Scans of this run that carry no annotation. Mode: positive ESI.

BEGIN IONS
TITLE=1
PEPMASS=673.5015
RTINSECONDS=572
673.5023 100
283.2624 81
389.2316 50
333.1663 25
331.1494 24
361.2235 22
284.2685 20
671.4839 19
390.2374 18
670.4515 17
671.5128 17
386.2409 16
387.2470 15
335.1704 13
227.1368 12
415.2885 12
133.0884 11
359.2188 11
385.2352 11
221.1496 11
177.0891 11
177.1164 10
END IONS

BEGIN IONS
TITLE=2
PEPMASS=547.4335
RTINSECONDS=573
263.1627 100
547.4346 19
264.1671 19
544.4030 6
298.3437 6
147.1149 5
113.1237 4
121.1008 4
239.1293 4
329.1498 4
461.2336 4
89.0592 4
101.0662 4
195.1450 4
296.1257 4
330.3070 4
397.2207 4
436.4616 4
166.0975 4
190.0489 4
195.1255 4
217.1204 3
END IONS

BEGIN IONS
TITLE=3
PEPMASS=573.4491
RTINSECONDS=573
233.1142 100
573.4498 56
263.1587 38
227.2020 37
234.1169 27
291.1912 21
261.1466 19
264.1635 12
228.2038 12
571.4308 11
235.1335 11
267.1530 9
515.4929 9
124.0872 8
135.1178 8
126.0975 8
133.0907 8
95.0833 8
292.1990 7
307.1620 7
473.2909 7
151.1156 7
END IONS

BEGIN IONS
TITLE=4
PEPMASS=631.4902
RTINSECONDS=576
319.1880 100
631.4865 34
629.4716 25
350.3053 24
347.2183 19
320.1913 19
345.1951 17
307.1879 15
283.2608 12
317.1711 10
351.3044 8
375.2582 8
306.1711 7
209.0787 7
267.1396 6
318.1721 6
334.2523 6
368.3100 6
499.3299 6
129.0573 6
383.1717 5
447.2692 5
END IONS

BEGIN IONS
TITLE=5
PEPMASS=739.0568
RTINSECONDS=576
283.2623 100
739.0534 100
284.2674 21
255.2311 14
709.5354 10
737.5248 10
313.2010 9
389.2414 9
411.3614 8
149.0993 8
369.3703 7
177.1156 7
295.1542 7
431.2384 7
542.4162 7
735.5652 7
736.5419 7
311.3303 7
374.1789 6
421.2054 6
200.0716 6
285.2679 6
END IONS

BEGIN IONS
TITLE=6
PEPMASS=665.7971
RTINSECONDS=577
309.2783 100
311.2953 79
310.2821 35
312.2973 34
385.2329 29
125.0601 19
663.5103 18
175.1344 18
165.0955 17
203.1244 15
95.0832 14
293.1777 13
621.4209 13
209.1185 12
291.1499 12
313.3000 12
183.1014 11
359.1913 11
663.6022 11
331.2103 10
633.4759 10
124.0838 10
END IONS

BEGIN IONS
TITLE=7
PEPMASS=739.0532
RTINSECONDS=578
283.2629 100
739.0547 71
284.2665 28
255.2329 11
421.2421 6
377.2131 6
133.0851 6
737.5062 6
369.3705 5
553.4412 5
177.1079 5
735.4382 5
341.1541 5
453.2934 5
621.4163 5
285.2670 5
399.1790 5
429.2665 5
105.0750 4
178.1136 4
427.4168 4
565.4777 4
END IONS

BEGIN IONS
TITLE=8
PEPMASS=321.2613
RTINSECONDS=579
124.0397 100
125.0423 13
96.0469 4
124.0656 4
319.1678 4
140.0343 3
321.2614 2
147.1184 2
236.0992 2
124.1169 2
81.0536 2
127.0810 2
145.0916 2
END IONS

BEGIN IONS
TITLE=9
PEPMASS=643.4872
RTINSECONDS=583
317.1713 100
643.4904 24
301.1397 21
318.1766 14
283.2664 10
361.2325 8
345.1987 7
149.0979 6
359.2274 6
641.9334 6
641.4662 5
641.5237 5
312.2962 5
357.1973 5
641.5889 5
320.1978 5
641.2947 5
133.1015 5
329.2010 5
359.2019 4
303.1442 4
319.1851 4
END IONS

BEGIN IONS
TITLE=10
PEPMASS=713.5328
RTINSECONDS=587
710.5347 100
710.0356 95
711.0327 86
713.5343 84
401.2287 52
431.2747 30
709.5270 26
711.5400 26
283.2633 20
429.2599 13
363.1748 12
369.2571 12
402.2271 12
457.2942 12
311.2950 11
709.9435 11
403.2446 11
216.1774 10
687.1348 10
175.1136 10
177.1127 10
339.1455 10
END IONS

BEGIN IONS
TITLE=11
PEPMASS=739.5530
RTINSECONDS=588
739.5578 100
283.2615 26
256.2362 22
255.2328 15
429.2585 15
371.2446 12
736.4429 10
453.2125 9
709.5159 9
369.3758 8
390.2540 8
736.3247 8
195.1199 8
233.1952 8
311.3248 8
403.2084 8
473.2906 8
737.5042 8
186.1269 8
669.5272 7
723.4716 7
567.4546 7
END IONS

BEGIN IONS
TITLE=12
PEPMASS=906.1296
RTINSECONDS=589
283.2634 100
284.2660 22
906.1279 7
903.6614 4
133.0858 4
177.1148 3
839.6425 3
227.2016 3
377.2126 3
327.2892 2
329.2266 2
903.6452 2
455.3196 2
838.6323 2
903.1196 2
END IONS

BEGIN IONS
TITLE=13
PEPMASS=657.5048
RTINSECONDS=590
317.1727 100
657.5013 34
318.1758 33
361.2346 21
654.5469 13
373.2380 10
655.4901 8
193.0808 7
359.2205 6
362.2377 6
344.2332 6
346.2078 5
199.1435 5
178.1135 5
235.1684 5
95.0853 5
323.1475 5
622.9714 5
179.1195 5
285.2153 5
345.2031 5
283.1897 4
END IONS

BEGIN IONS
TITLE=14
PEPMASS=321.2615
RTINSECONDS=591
124.0401 100
125.0423 11
319.1656 7
96.0450 4
120.0839 4
160.0982 4
80.0466 4
280.1149 4
251.1261 4
121.1008 3
91.0529 3
92.0476 3
123.0417 3
233.0768 3
78.0342 2
321.2640 2
END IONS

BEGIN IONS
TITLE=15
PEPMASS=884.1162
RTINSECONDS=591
283.2632 100
284.2676 18
884.1178 4
881.6725 4
881.6288 3
227.1994 3
285.2711 3
377.2091 3
333.1876 2
375.1951 2
421.2473 2
415.3437 2
END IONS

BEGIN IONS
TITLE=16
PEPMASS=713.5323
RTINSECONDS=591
401.2302 100
713.5320 46
710.5330 37
710.0339 28
402.2336 16
711.0331 14
709.5376 9
375.2074 8
711.5239 8
431.2834 7
283.2682 6
307.1516 6
712.0275 5
399.2161 5
710.4773 5
373.1935 4
709.4532 4
139.0864 4
309.1697 4
377.2227 4
403.2349 4
151.9990 4
END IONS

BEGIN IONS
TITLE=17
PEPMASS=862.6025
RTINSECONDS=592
283.2624 100
284.2668 26
285.2715 8
227.2000 7
377.2185 5
133.0848 5
862.6026 3
134.0904 3
311.2919 2
333.1879 2
239.2330 2
177.1105 2
507.2664 2
285.7119 2
109.1003 2
281.2480 2
END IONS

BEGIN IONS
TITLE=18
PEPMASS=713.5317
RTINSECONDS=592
401.2288 100
710.0357 73
710.5375 67
713.5320 55
711.0411 31
402.2302 22
711.5348 20
709.5331 12
431.2779 11
283.2622 9
216.9248 7
657.7026 7
711.6218 7
135.1200 7
195.1199 7
251.1617 7
401.1835 7
401.4030 7
221.1097 6
258.1520 6
351.8938 6
211.1012 6
END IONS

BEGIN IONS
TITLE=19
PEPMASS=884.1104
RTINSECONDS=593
283.2628 100
284.2643 18
881.6064 9
227.1983 7
880.6337 7
133.0869 7
283.1924 6
195.0977 6
882.1318 6
536.3950 5
283.3150 5
239.2349 5
333.1911 5
627.3915 5
880.6976 5
593.3857 5
752.7184 5
597.4645 5
445.2757 5
485.3084 5
881.9687 5
89.0617 4
END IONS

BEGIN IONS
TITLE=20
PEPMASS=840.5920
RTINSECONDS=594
283.2629 100
284.2662 26
227.2015 8
133.0861 5
285.2685 5
838.6362 5
377.2150 4
117.0901 4
840.5892 4
179.0984 3
327.2916 3
443.2529 3
89.0604 3
639.3602 3
421.2419 3
837.6324 3
499.3236 2
309.2796 2
END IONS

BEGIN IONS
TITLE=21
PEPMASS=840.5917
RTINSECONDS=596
283.2624 100
284.2667 26
838.6400 17
226.9473 8
838.1069 8
133.0885 8
269.2497 7
233.0405 6
377.2195 6
227.2020 6
307.7209 6
463.0662 5
365.1933 5
319.1186 5
796.2255 5
285.2682 5
744.1875 5
256.2392 5
837.6509 5
109.0999 5
158.9727 5
419.2812 5
END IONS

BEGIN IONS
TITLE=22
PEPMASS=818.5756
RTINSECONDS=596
283.2617 100
284.2662 31
818.5658 9
227.2037 7
377.2134 6
133.0821 5
815.0381 5
158.9664 4
219.2129 4
421.2376 4
636.5919 4
333.1890 4
245.2252 3
654.6011 3
115.1108 3
283.2032 3
301.2126 3
190.1122 3
284.2129 3
497.3217 3
137.1393 3
239.2395 3
END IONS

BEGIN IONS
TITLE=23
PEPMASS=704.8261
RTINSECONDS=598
226.9505 100
158.9630 21
362.9241 15
430.9056 9
441.2293 7
562.3259 6
309.2768 6
496.3220 6
667.7347 6
168.1078 5
294.9384 5
97.0661 5
227.9565 5
311.3224 5
506.3410 5
283.2650 5
631.0475 5
147.1184 5
397.2043 5
431.8303 5
613.3522 5
389.9076 4
END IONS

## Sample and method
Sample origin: Homo sapiens
MS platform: maXis
Material: face skin swab
Side: Right
Treatment: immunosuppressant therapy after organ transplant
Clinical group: transplant recipients, chronic illness
Time: lab visit
Method: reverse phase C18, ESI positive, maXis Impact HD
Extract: methanol 100%
Dataset: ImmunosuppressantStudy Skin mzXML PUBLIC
